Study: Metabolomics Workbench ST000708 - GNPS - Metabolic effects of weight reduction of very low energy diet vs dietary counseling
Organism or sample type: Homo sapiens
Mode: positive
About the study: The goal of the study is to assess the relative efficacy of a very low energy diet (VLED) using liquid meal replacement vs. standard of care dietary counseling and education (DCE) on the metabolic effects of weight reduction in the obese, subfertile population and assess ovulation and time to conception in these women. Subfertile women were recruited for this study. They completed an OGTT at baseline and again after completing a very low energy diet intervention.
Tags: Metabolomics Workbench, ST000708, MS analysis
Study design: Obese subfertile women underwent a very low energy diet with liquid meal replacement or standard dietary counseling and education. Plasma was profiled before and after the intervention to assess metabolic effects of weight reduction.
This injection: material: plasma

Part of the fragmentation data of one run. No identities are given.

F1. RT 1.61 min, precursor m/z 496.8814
strong (>30%): 184.073 479.333
medium (5-30%): 104.108 125.000 185.076 478.328
weak (<5%): 86.098 105.110

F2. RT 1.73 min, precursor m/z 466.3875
strong (>30%): 403.355 413.341 431.347 449.367 466.385
medium (5-30%): 137.130 189.165 279.217 279.231 289.213 301.259 305.253 305.271 329.251 333.269 387.319 389.344 395.321 449.123 449.390
weak (<5%): 121.099 145.098 207.173 431.395

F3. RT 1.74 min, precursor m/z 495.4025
strong (>30%): 477.398 495.399
medium (5-30%): 295.261 299.242 317.248 347.277 375.164 393.373 417.373 431.389 441.371 459.363 459.386 478.396
weak (<5%): 203.188 315.270 459.405 477.440

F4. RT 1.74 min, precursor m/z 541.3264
strong (>30%): 541.334
medium (5-30%): 104.105 281.253 457.206 504.350 511.789 523.441
weak (<5%): 162.947 184.063 184.079 290.938 321.197 339.303 445.203 469.399 481.206 488.430 501.231 504.267 504.290 504.329 505.419 505.445 505.462 506.411 511.808 524.435 539.609

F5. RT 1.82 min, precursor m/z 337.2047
strong (>30%): 319.197
medium (5-30%): 135.986 139.009 148.988 170.995 185.016 225.034 295.149
weak (<5%): 112.996 136.996 211.029 221.081 239.051 302.298 320.287

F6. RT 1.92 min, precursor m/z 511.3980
strong (>30%): 184.074 185.077 493.350
medium (5-30%): 104.108 105.111 125.000 328.294 509.731
weak (<5%): 86.097

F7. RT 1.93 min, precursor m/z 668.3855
strong (>30%): 608.331 609.316 668.395
medium (5-30%): 184.078 485.320 608.238
weak (<5%): 146.988 445.195 485.346 485.367 548.298 608.292 608.375 633.410 650.409 651.296

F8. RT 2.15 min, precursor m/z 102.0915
strong (>30%): 60.048 102.093
medium (5-30%): 60.083

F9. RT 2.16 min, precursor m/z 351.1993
strong (>30%): 310.174
medium (5-30%): 184.069 268.128 306.140 308.147 351.200
weak (<5%): 127.089

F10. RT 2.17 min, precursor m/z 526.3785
strong (>30%): 184.073 526.375
medium (5-30%): 185.079 186.077 508.367
weak (<5%): 125.002

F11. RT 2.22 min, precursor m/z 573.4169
strong (>30%): 453.184
medium (5-30%): 471.179 513.322 513.338 555.441 555.489
weak (<5%): 256.959 490.272 555.418

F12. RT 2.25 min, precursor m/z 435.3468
strong (>30%): 435.349
medium (5-30%): 184.075 352.227 399.345 417.324
weak (<5%): 67.056 84.089 249.152 348.228 352.173 352.207 394.173 417.375

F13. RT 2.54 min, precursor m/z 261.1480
strong (>30%): 98.976 99.981
medium (5-30%): 54.991 137.061 140.001 141.007 158.992 159.029 159.972 159.997 160.039 191.081 200.061 201.042 201.054 201.071 201.096 219.096 242.992 261.150
weak (<5%): 243.200 244.118

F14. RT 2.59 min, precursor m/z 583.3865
strong (>30%): 219.173 583.383
medium (5-30%): 527.191

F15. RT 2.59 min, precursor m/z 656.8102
strong (>30%): 581.239 637.302 639.309
medium (5-30%): 525.180 527.188 582.246 583.249 584.241 638.310 640.310 654.333 656.806

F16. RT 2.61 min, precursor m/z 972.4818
strong (>30%): 637.304 654.331
medium (5-30%): 581.242 638.307 972.481

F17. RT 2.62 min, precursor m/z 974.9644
strong (>30%): 637.303 659.284 974.955
medium (5-30%): 581.241 638.308 654.331 660.290

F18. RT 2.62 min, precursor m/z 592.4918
strong (>30%): 557.461 575.466
medium (5-30%): 184.071 291.229 403.360 521.431 539.454 539.487
weak (<5%): 171.101 279.227 389.337 461.360

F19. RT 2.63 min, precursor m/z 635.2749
strong (>30%): 184.073 355.219
medium (5-30%): 185.069 470.319 617.492

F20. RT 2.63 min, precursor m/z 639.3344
strong (>30%): 583.251
medium (5-30%): 337.022 526.184 527.187 582.246
weak (<5%): 338.027 339.030 394.091 395.092

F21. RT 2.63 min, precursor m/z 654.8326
strong (>30%): 581.243 582.246 637.305 638.309
medium (5-30%): 525.180 526.183

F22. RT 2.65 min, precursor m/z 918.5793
strong (>30%): 581.246 637.304 918.579
weak (<5%): 525.180

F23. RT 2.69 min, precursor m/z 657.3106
strong (>30%): 640.314
medium (5-30%): 528.184 583.250 584.252 637.306 638.315
weak (<5%): 527.183

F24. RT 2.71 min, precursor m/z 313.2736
strong (>30%): 313.274
medium (5-30%): 91.055 149.023 205.086
weak (<5%): 57.073 71.087 85.103 95.089 257.250

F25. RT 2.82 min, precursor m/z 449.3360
strong (>30%): 59.063
medium (5-30%): 184.072 413.341 431.340 431.358

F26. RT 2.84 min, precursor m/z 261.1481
strong (>30%): 98.976 99.978 140.968 141.005 159.978
medium (5-30%): 54.994 99.010 139.998 140.004 141.041 158.996 159.033 159.965 160.037 201.027 201.066

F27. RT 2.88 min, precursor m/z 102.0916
strong (>30%): 60.048 102.094
medium (5-30%): 60.084

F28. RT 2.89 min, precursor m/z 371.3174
strong (>30%): 111.044 129.054 355.071 371.312
medium (5-30%): 59.063 71.087 88.109 101.062 128.951 147.063 250.969 266.998 310.305 354.211
weak (<5%): 55.054 111.052

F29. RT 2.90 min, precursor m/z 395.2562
strong (>30%): 395.257
medium (5-30%): 312.161 321.227 335.215 335.241
weak (<5%): 127.088 177.116 184.069 195.125 321.203

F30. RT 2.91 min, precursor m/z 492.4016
strong (>30%): 102.129 363.172 475.297 492.400
medium (5-30%): 149.025 251.049 307.102 391.292 419.236 419.259 475.181 475.325
weak (<5%): 320.337 325.213
